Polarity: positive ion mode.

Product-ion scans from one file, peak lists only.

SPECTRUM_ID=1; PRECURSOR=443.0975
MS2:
84.9604(100);
86.0970(5);
89.0604(13);
102.1284(4);
133.0869(7);
180.0170(4);
295.0619(9);
313.0730(14);
323.0575(4);
341.0699(7);
355.0853(4);
401.0864(5)

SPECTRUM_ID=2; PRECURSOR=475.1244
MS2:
133.0869(51);
180.0170(32);
295.0619(68);
297.0732(3);
313.0730(100);
323.0575(26);
337.0733(20);
341.0699(49);
342.0732(4);
355.0853(29);
443.1003(4)

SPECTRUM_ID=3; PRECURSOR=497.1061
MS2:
84.9604(100);
86.0970(5);
89.0604(13);
102.1284(4);
133.0869(7);
180.0170(4);
295.0619(9);
313.0730(12);
341.0699(7);
355.0853(4);
401.0864(5)

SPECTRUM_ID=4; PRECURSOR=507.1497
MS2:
84.9604(100);
89.0604(14);
102.1285(4);
133.0867(6)

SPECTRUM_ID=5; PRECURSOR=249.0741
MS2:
84.9604(100);
86.0971(4);
89.0604(15);
102.1284(4);
133.0869(6)

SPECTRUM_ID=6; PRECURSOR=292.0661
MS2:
57.0708(38);
89.0605(100);
133.0871(45);
161.0083(17);
283.2656(5)

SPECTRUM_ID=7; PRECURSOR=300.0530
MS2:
57.0709(49);
86.0968(23);
89.0604(100);
102.1284(30);
133.0869(42);
161.0089(13);
295.0620(22);
297.0424(5)

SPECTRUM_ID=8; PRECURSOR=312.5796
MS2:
57.0708(32);
89.0605(84);
97.9702(9);
133.0871(38);
161.0083(15);
283.2656(5);
297.0415(4);
311.0575(100)

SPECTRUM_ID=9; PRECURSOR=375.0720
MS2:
57.0709(42);
86.0968(20);
89.0604(87);
161.0089(11);
297.0424(4);
311.0572(100);
313.0721(41)

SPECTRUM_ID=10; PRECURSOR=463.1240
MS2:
57.0709(42);
161.0089(11);
297.0424(4);
311.0572(100)

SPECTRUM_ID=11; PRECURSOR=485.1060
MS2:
57.0708(32);
86.0968(21);
89.0605(84);
133.0871(38);
161.0083(15);
283.2656(5);
297.0415(4);
311.0575(100);
313.0729(44);
341.0690(24);
375.0717(3);
485.1127(44)

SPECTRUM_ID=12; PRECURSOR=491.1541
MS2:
57.0709(7);
84.9604(100);
86.0968(3);
89.0604(14);
102.1284(4);
133.0869(6);
311.0572(16)

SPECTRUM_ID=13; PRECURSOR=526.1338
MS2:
57.0709(7);
84.9604(100);
89.0604(14);
102.1284(4);
133.0869(6);
311.0572(16);
485.1133(6)

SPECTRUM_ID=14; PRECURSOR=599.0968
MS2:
57.0709(7);
84.9604(100);
89.0604(14);
311.0572(16);
485.1133(6)

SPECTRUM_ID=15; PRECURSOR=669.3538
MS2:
57.0708(5);
84.9603(100);
89.0605(14);
102.1284(4);
161.0083(2);
311.0575(17);
485.1127(7)

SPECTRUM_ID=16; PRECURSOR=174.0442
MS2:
57.0708(48);
89.0605(100);
157.0871(3);
161.0088(9)

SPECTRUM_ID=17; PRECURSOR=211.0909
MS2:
57.0708(48);
89.0605(100);
97.9697(13);
157.0871(3);
161.0088(9)

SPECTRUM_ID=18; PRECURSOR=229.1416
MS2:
57.0708(48);
89.0605(100);
97.9697(13);
157.0871(3)

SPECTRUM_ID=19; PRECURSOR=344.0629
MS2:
86.0968(16);
102.1287(49);
124.0075(100);
130.0508(36);
133.0869(71);
341.0670(50)

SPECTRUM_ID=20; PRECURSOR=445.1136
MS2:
86.0968(8);
124.0075(50);
130.0508(18);
133.0869(36);
341.0670(25);
357.0992(4);
383.0784(100);
401.0903(50)

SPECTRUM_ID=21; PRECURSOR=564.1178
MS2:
102.1287(25);
124.0075(50);
130.0508(18);
184.0740(3);
383.0784(100);
401.0903(50)

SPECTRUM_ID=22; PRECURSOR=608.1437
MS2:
124.0075(50);
130.0508(18);
357.0992(4);
383.0784(100);
401.0903(50);
586.1043(6)

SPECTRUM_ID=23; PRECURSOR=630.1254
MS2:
124.0075(50);
130.0508(18);
357.0992(4);
383.0784(100);
401.0903(50);
586.1043(6)

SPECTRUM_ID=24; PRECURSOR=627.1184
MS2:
57.0709(3);
84.9604(100);
89.0604(12);
102.1287(4);
124.0075(8);
130.0508(3);
133.0869(6);
341.0670(4);
383.0784(16);
401.0903(8)

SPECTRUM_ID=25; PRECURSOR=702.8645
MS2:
90.9770(100);
106.9513(10);
158.9652(33);
174.9391(2);
226.9533(68);
242.9272(9);
362.9290(5);
430.9182(4)

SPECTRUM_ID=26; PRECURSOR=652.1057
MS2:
57.0709(3);
84.9604(100);
89.0604(12);
102.1287(4);
124.0075(8);
130.0508(3);
133.0869(6);
341.0670(4);
383.0784(16);
401.0903(8)

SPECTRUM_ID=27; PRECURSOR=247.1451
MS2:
57.0710(3);
84.9604(100);
86.0971(2);
89.0605(11);
102.1283(4);
124.0079(7);
130.0513(2);
133.0870(5)

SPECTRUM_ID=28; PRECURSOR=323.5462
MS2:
57.0711(4);
84.9604(100);
86.0968(2);
89.0603(11);
102.1286(4);
124.0076(8);
130.0511(3);
133.0869(6)

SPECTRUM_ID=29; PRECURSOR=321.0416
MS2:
97.9700(29);
102.1284(75);
133.0869(100);
157.0864(3)

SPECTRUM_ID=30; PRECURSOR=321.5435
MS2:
84.9604(100);
102.1284(4);
124.0071(5);
133.0869(6)

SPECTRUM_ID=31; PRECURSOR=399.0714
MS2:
84.9604(100);
89.0608(11);
102.1284(4);
133.0869(6);
399.0752(4)

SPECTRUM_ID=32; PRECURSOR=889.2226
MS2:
57.0709(2);
84.9604(100);
89.0605(11);
102.1286(4);
124.0075(4);
133.0873(5);
383.0786(5);
399.0743(3)

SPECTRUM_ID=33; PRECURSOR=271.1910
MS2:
57.0709(3);
84.9604(100);
89.0604(12);
97.9700(2);
102.1286(4);
124.0081(3);
133.0872(4)

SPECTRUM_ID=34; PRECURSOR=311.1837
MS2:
57.0709(3);
84.9604(100);
89.0604(12);
97.9700(2);
102.1286(4);
133.0872(4)

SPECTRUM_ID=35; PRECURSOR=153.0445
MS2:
84.9604(100);
89.0605(13);
97.9701(3);
102.1282(4)

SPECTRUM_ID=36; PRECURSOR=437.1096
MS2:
57.0708(2);
84.9604(100);
89.0605(13);
97.9701(3);
102.1282(4);
133.0869(4);
383.0789(3)

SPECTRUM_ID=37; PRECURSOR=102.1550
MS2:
84.9604(100);
89.0604(12)

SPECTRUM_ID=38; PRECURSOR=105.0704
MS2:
57.0707(4);
84.9604(100);
89.0604(12);
102.1284(4)

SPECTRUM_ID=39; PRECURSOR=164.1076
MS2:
57.0707(30);
89.0604(100);
133.0871(38)

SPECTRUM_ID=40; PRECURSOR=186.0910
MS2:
57.0707(30);
89.0604(100)

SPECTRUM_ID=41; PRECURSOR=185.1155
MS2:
57.0709(24);
89.0604(100)

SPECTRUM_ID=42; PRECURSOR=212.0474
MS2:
57.0707(80);
102.1284(85);
124.0055(3);
133.0871(100);
184.0753(14);
199.0776(17);
203.0718(10)

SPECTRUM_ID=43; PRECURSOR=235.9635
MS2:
57.0709(5);
84.9605(100);
89.0603(8);
97.9697(14);
102.1283(3)

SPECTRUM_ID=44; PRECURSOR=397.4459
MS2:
57.0708(7);
70.0658(24);
84.0450(8);
84.0815(100);
85.0843(4);
89.0604(16);
97.9699(14);
102.1283(5);
110.0721(12);
129.1033(8);
133.0868(5)

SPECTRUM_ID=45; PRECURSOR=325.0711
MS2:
84.9604(100);
89.0604(12)

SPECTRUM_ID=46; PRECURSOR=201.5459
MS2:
57.0707(4);
84.9604(100);
89.0604(11);
102.1285(4);
133.0869(4);
189.0904(3);
199.0767(5)

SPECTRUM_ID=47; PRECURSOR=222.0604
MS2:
57.0707(30);
82.9816(8);
89.0604(82);
124.0077(14);
133.0869(30);
175.0753(3);
189.0904(19);
203.0710(46);
215.0716(14);
217.0869(100);
218.0904(4)

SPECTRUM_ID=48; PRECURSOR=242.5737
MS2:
57.0707(30);
82.9816(8);
89.0604(82);
102.1285(32);
124.0077(14);
133.0869(30);
175.0753(3);
189.0904(19);
203.0710(46);
215.0716(14);
217.0869(100);
218.0904(4)

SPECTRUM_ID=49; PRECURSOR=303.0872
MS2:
57.0707(22);
89.0604(59);
133.0869(22);
175.0753(2);
203.0710(33);
215.0716(10);
217.0869(72);
218.0904(3);
245.0825(100);
283.2645(5)

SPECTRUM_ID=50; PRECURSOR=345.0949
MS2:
57.0707(22);
82.9816(6);
102.1285(23);
124.0077(10);
133.0869(22);
175.0753(2);
189.0904(14);
199.0767(23);
203.0710(33);
215.0716(10);
217.0869(72);
218.0904(3);
245.0825(100);
246.0863(9);
283.2645(6);
305.1031(20);
345.0975(39)

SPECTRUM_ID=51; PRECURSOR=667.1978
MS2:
57.0705(22);
82.9816(8);
89.0606(59);
102.1286(23);
124.0080(8);
133.0871(23);
189.0913(14);
199.0763(35);
203.0709(30);
215.0715(8);
217.0873(64);
218.0907(4);
245.0826(100);
255.0364(2);
283.2646(5);
305.1027(29);
345.0977(53)

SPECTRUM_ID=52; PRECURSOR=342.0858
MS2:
57.0707(4);
84.9604(100);
89.0604(11);
102.1285(4);
189.0904(3);
203.0710(6);
217.0869(14);
245.0825(19)

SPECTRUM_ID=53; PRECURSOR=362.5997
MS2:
57.0707(4);
84.9604(100);
89.0604(11);
102.1285(4);
133.0869(4);
189.0904(3);
203.0710(6);
217.0869(14);
245.0825(19)

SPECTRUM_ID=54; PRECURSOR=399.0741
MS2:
57.0707(4);
84.9604(100);
89.0604(11);
102.1285(4);
133.0869(4);
203.0710(6);
217.0869(14);
245.0825(19)

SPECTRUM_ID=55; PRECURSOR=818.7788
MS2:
80.9486(100);
82.9456(20);
96.9226(32);
98.9199(7);
112.8963(2);
120.0044(3);
150.0149(5);
177.0266(3);
216.9246(52);
218.9218(12);
232.8985(14);
352.9006(4)

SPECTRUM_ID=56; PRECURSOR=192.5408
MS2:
57.0705(38);
82.9816(13);
89.0606(100);
102.1286(40);
124.0080(14);
133.0871(40);
171.0816(32);
175.0748(3);
189.0913(23)

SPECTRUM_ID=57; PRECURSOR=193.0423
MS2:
57.0705(4);
84.9604(100);
89.0606(12);
102.1286(5);
189.0913(3)

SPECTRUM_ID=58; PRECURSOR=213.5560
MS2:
57.0704(4);
84.9603(100);
89.0605(12);
102.1284(4);
133.0871(4);
171.0812(4);
199.0763(8);
203.0709(5)

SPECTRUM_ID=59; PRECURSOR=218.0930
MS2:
57.0705(4);
84.9604(100);
89.0606(12);
102.1286(5);
133.0871(5);
189.0913(3);
199.0763(7);
203.0709(6)

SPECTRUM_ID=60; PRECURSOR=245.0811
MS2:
57.0705(4);
84.9604(100);
89.0606(12);
102.1286(5);
133.0871(5);
171.0816(4);
189.0913(3);
199.0763(7);
203.0709(6);
217.0873(13);
245.0826(20)

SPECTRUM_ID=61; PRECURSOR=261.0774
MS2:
57.0704(4);
84.9603(100);
89.0605(12);
102.1284(4);
133.0871(4);
171.0812(4);
199.0763(8);
203.0709(5);
217.0876(12);
245.0829(16)

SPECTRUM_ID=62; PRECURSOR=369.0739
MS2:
57.0705(4);
84.9604(100);
89.0606(12);
102.1286(5);
133.0871(5);
189.0913(3);
199.0763(7);
203.0709(6);
217.0873(13);
245.0826(20);
305.1027(6);
345.0977(10)

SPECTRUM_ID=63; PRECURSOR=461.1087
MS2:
57.0705(4);
84.9604(100);
89.0606(12);
102.1286(5);
133.0871(5);
189.0913(3);
199.0763(7);
203.0709(6);
217.0873(13);
245.0826(20);
305.1027(6);
345.0977(10)

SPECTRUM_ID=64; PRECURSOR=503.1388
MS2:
57.0705(4);
84.9604(100);
89.0606(12);
102.1286(5);
133.0871(5);
189.0913(3);
203.0709(6);
217.0873(13);
245.0826(20);
345.0977(10)

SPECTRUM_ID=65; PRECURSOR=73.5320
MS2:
57.0705(100)

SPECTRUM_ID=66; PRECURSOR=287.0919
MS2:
57.0708(19);
89.0605(71);
133.0871(31);
171.0814(27);
173.0633(15);
183.0814(43);
187.0750(15);
199.0766(56);
201.0923(100);
202.0940(10);
203.0716(24);
211.0768(17);
217.0872(58);
227.0714(28);
229.0881(58);
239.0396(24);
245.0829(97);
246.0875(10)

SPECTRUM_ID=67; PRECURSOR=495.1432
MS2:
84.9604(100);
89.0605(12);
102.1283(4);
133.0871(5);
171.0814(4);
173.0633(2);
183.0814(9);
187.0750(2);
199.0766(9);
201.0923(16);
227.0714(5);
229.0881(10);
239.0396(4);
305.1047(7);
329.1017(13);
345.0968(10)

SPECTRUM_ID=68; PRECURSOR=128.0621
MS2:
84.9604(100);
89.0606(11)

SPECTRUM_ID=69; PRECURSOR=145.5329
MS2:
57.0707(2);
84.9604(100);
89.0605(11);
102.1282(4);
133.0868(4)

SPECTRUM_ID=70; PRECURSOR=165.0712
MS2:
84.9604(100);
89.0606(11);
102.1283(4);
133.0870(5)

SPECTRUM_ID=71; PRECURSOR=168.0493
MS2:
56.9655(13);
133.0868(100);
165.0690(13)

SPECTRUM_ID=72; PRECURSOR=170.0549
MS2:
84.9604(100);
89.0606(11);
133.0870(5)

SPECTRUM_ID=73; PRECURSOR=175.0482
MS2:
84.9604(100);
89.0606(11);
133.0870(5);
171.0808(5);
173.0631(3)

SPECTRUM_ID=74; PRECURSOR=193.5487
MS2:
56.9655(8);
121.0298(5);
133.0868(65);
165.0690(8);
173.0634(49);
183.0811(100);
187.0761(23)
